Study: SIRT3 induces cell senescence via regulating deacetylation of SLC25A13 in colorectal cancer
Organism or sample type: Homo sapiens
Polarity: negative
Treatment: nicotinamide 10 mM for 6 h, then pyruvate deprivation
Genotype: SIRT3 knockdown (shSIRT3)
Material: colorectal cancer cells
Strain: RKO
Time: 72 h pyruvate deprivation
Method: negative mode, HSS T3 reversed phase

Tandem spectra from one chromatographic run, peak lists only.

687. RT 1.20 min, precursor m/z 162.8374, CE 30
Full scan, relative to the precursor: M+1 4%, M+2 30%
{105.0175, 1}  {162.8375, 100}

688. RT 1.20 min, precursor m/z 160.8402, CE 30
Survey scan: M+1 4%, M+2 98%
{59.0120, 1}  {85.0275, 1}  {125.8714, 1}  {131.0330, 1}
{160.8404, 100}

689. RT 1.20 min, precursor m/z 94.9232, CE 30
{62.9626, 1}  {67.0284, 3}  {94.9232, 100}

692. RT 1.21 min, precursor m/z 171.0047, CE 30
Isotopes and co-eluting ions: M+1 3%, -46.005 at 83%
{78.9572, 100}  {96.9678, 12}  {126.8792, 8}  {127.0744, 2}
{171.0049, 26}

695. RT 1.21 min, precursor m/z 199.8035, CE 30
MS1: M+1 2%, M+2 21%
{162.8374, 61}  {163.8378, 1}  {164.8345, 58}  {165.8350, 1}
{199.8035, 100}

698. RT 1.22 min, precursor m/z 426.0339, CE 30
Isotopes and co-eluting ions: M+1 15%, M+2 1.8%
{78.9572, 6}  {87.0068, 1}  {96.9677, 3}  {128.0332, 3}
{134.0453, 1}  {143.0446, 3}  {150.0154, 1}  {153.0655, 2}
{158.9233, 2}  {160.0056, 2}  {167.0421, 4}  {179.0443, 2}
{181.0581, 5}  {197.0554, 1}  {199.0140, 1}  {207.0370, 5}
{219.0374, 2}  {221.0529, 3}  {238.0796, 8}  {250.0796, 6}
{253.0258, 4}  {272.0874, 1}  {282.0700, 1}  {294.0696, 11}
{295.0715, 1}  {306.0758, 3}  {328.0573, 100}  {329.0597, 9}

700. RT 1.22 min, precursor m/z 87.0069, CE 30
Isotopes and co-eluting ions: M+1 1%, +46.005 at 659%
{59.0122, 5}  {69.3330, 6}  {76.5068, 1}  {87.0070, 100}

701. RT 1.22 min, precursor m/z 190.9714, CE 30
{71.0120, 3}  {72.9913, 1}  {78.9572, 9}  {102.9469, 1}
{115.0018, 19}  {133.0124, 100}  {134.0159, 3}  {156.8458, 2}

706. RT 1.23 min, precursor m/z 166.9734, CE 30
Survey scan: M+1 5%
{67.9275, 1}  {78.9572, 100}  {118.8980, 1}  {132.8661, 1}
{166.9730, 2}

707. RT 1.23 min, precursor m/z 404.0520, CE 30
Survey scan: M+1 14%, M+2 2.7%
{74.0230, 9}  {78.9572, 40}  {92.9261, 19}  {94.9232, 10}
{96.9583, 54}  {96.9676, 16}  {128.0335, 36}  {143.0444, 45}
{146.0442, 5}  {160.0056, 14}  {160.8403, 5}  {179.0445, 11}
{186.8635, 11}  {210.0869, 14}  {254.0773, 15}  {272.0878, 29}
{288.0648, 10}  {288.8128, 12}  {305.8152, 11}  {306.0421, 4}
{306.0757, 100}  {306.8917, 13}  {307.0779, 10}  {328.0576, 25}
{332.8026, 5}  {346.0539, 6}  {349.8054, 10}  {367.8159, 13}

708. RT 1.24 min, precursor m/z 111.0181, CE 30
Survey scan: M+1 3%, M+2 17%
{65.0103, 1}  {67.0170, 1}  {67.0286, 1}  {68.0123, 2}
{68.0488, 1}  {78.9572, 63}  {83.0119, 1}  {111.0182, 100}

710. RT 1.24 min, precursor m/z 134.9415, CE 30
{70.0246, 6}  {71.0120, 12}  {75.0071, 40}  {78.9572, 15}
{87.0068, 12}  {91.0272, 3}  {91.9616, 3}  {92.0236, 73}
{92.0487, 4}  {93.0270, 3}  {94.0284, 4}  {96.9678, 100}
{108.0377, 5}  {108.0440, 4}  {115.0011, 3}  {117.0061, 30}
{118.0279, 3}
